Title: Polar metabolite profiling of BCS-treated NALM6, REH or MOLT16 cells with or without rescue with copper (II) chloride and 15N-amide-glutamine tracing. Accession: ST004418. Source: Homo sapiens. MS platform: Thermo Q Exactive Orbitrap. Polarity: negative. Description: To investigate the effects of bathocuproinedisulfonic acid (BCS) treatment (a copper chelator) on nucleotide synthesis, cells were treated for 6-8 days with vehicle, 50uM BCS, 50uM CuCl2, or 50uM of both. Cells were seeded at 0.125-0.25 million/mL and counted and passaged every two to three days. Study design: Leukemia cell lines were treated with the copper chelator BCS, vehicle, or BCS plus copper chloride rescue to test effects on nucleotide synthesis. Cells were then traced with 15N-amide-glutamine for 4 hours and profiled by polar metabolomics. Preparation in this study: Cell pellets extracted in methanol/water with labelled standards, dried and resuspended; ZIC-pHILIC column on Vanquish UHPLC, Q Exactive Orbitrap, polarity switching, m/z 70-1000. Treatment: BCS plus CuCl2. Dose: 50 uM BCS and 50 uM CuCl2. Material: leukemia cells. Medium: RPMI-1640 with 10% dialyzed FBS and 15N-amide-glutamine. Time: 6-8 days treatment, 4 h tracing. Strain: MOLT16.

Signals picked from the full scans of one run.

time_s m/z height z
563 369.057 5.0e5 -
563 390.049 4.7e5 -
563 350.052 3.4e5 -
563 390.039 3.0e5 -
563 383.048 2.9e5 -
565 131.036 1.2e6 -
566 373.029 9.0e5 -
566 272.090 6.9e5 -
566 437.023 5.3e5 -
566 409.102 5.3e5 -
566 245.032 4.3e5 -
566 337.090 3.6e5 -
566 327.048 2.7e5 -
566 447.062 2.7e5 -
566 391.070 2.6e5 -
566 379.091 2.4e5 -
566 245.973 2.4e5 -
566 376.008 2.2e5 -
566 353.995 2.2e5 -
566 366.991 1.8e5 -
568 139.005 5.1e5 -
569 128.009 8.8e5 -
569 394.992 3.1e5 -
569 366.970 2.9e5 -
569 330.980 2.6e5 -
569 231.063 2.5e5 -
571 175.041 1.7e6 -
571 198.991 1.4e6 -
571 152.990 6.9e5 -
571 351.074 5.0e5 -
571 126.021 3.2e5 -
571 373.057 2.4e5 -
571 275.013 2.2e5 -
571 459.086 1.5e5 -
571 318.046 1.5e5 -
572 292.068 5.6e5 1
572 409.099 4.1e5 -
572 435.079 3.4e5 1
572 347.043 3.0e5 -
572 390.049 2.4e5 1
572 468.101 2.4e5 1
572 403.968 2.3e5 -
572 535.076 2.2e5 1
572 291.072 2.2e5 1
572 382.966 2.1e5 -
572 391.089 1.8e5 -
572 382.064 1.8e5 1
572 357.028 1.8e5 -
572 274.057 1.7e5 -
572 351.081 1.5e5 -
572 345.058 6.1e5 1
572 255.234 5.1e5 1
572 283.265 3.3e5 -
572 303.465 2.0e5 -
572 321.064 1.7e5 -
572 337.042 1.5e5 -
573 393.049 2.1e6 1
573 374.042 2.0e6 -
573 391.033 6.7e5 1
573 386.067 5.8e5 -
573 369.057 5.4e5 1
573 392.053 4.8e5 -
573 461.076 4.7e5 1
573 365.037 3.5e5 1
573 489.071 3.4e5 -
573 551.072 2.0e5 1
573 278.999 1.7e5 -
573 407.013 1.7e5 -
576 86.001 3.0e5 -
578 350.976 2.4e6 -
578 229.987 2.0e6 -
578 214.037 1.5e6 -
578 83.025 1.4e6 -
578 106.042 1.0e6 -
578 122.993 6.2e5 -
578 110.993 6.2e5 -
578 175.013 5.3e5 -
578 189.005 4.5e5 -
578 275.980 3.6e5 -
578 122.038 3.6e5 -
578 273.977 3.3e5 -
578 111.022 3.3e5 -
578 96.009 3.2e5 -
578 91.030 2.9e5 -
578 303.975 2.3e5 -
578 136.053 2.1e5 -
578 81.046 2.0e5 -
579 213.983 2.4e6 1
579 214.050 2.2e6 -
579 174.965 1.7e6 -
579 143.000 1.5e6 -
579 534.124 1.4e6 1
579 175.037 1.2e6 -
579 152.061 8.7e5 -
579 247.047 7.3e5 -
579 109.042 6.6e5 -
579 390.082 6.0e5 -
579 201.022 5.9e5 -
579 98.025 5.6e5 -
579 550.119 4.3e5 -
579 389.035 4.0e5 -
579 178.034 4.0e5 -
579 185.988 3.1e5 -
579 147.045 2.8e5 -
579 344.060 2.8e5 -
579 157.016 2.8e5 -
579 319.079 2.8e5 -
579 125.037 2.7e5 -
579 134.038 2.7e5 -
579 327.034 2.6e5 -
579 287.041 2.5e5 -
579 142.016 2.4e5 -
579 82.030 1.9e5 -
579 358.092 1.8e5 -
579 167.990 1.8e5 -
579 161.037 1.5e5 -
579 230.981 1.5e5 -
581 175.032 2.4e6 -
581 104.036 1.7e6 -
581 80.965 1.6e6 -
581 154.016 1.2e6 -
581 74.025 1.1e6 -
581 83.014 1.0e6 -
581 102.057 8.4e5 -
581 76.970 7.3e5 -
581 100.041 6.9e5 -
581 95.980 5.6e5 -
581 116.009 4.7e5 -
581 136.042 4.1e5 -
581 245.972 3.9e5 -
581 168.045 3.7e5 -
581 152.037 3.2e5 -
581 122.026 3.2e5 -
581 88.012 3.1e5 -
581 166.016 2.9e5 -
581 121.043 2.8e5 -
581 168.029 2.7e5 -
581 139.005 2.5e5 -
581 154.949 2.5e5 -
581 137.026 2.3e5 -
581 154.982 1.6e5 -
581 232.047 1.6e5 -
582 85.030 1.7e6 -
582 103.004 4.3e5 -
582 131.000 3.8e5 -
583 426.071 2.2e5 -
584 163.026 1.3e6 -
584 190.037 1.1e6 -
584 88.988 7.2e5 -
584 78.959 3.2e5 -
584 265.021 2.6e5 -
584 116.985 2.4e5 -
584 122.987 1.9e5 -
584 131.037 1.7e5 -
584 91.022 1.6e5 -
585 244.060 1.5e6 -
585 229.977 1.2e6 -
585 155.000 1.1e6 -
585 175.039 6.0e5 -
585 168.985 5.5e5 -
585 229.987 5.1e5 -
585 126.021 4.5e5 -
585 207.016 4.1e5 -
585 178.993 3.4e5 -
585 168.014 3.3e5 -
585 206.032 3.2e5 -
585 262.018 3.1e5 -
585 193.009 3.1e5 -
585 153.032 2.9e5 -
585 197.008 2.8e5 -
585 232.926 2.8e5 -
585 262.057 2.7e5 -
585 160.027 2.6e5 -
585 242.177 2.3e5 -
585 73.030 2.3e5 -
585 350.074 1.9e5 -
585 185.970 1.8e5 -
585 152.013 1.7e5 -
585 306.008 1.6e5 -
586 393.050 2.1e6 1
586 309.019 1.7e6 1
586 261.073 1.7e6 1
586 323.063 1.6e6 1
586 374.042 1.6e6 -
586 396.998 1.5e6 1
586 305.052 1.5e6 -
586 391.034 1.3e6 -
586 409.044 1.0e6 -
586 321.047 1.0e6 1
586 573.032 9.7e5 1
586 358.047 8.6e5 -
586 364.992 7.6e5 -
586 427.054 7.5e5 -
586 255.234 6.0e5 1
586 349.042 5.9e5 -
586 366.069 5.7e5 -
586 339.058 5.1e5 -
586 409.100 5.0e5 1
586 392.053 4.9e5 -
586 334.077 4.3e5 -
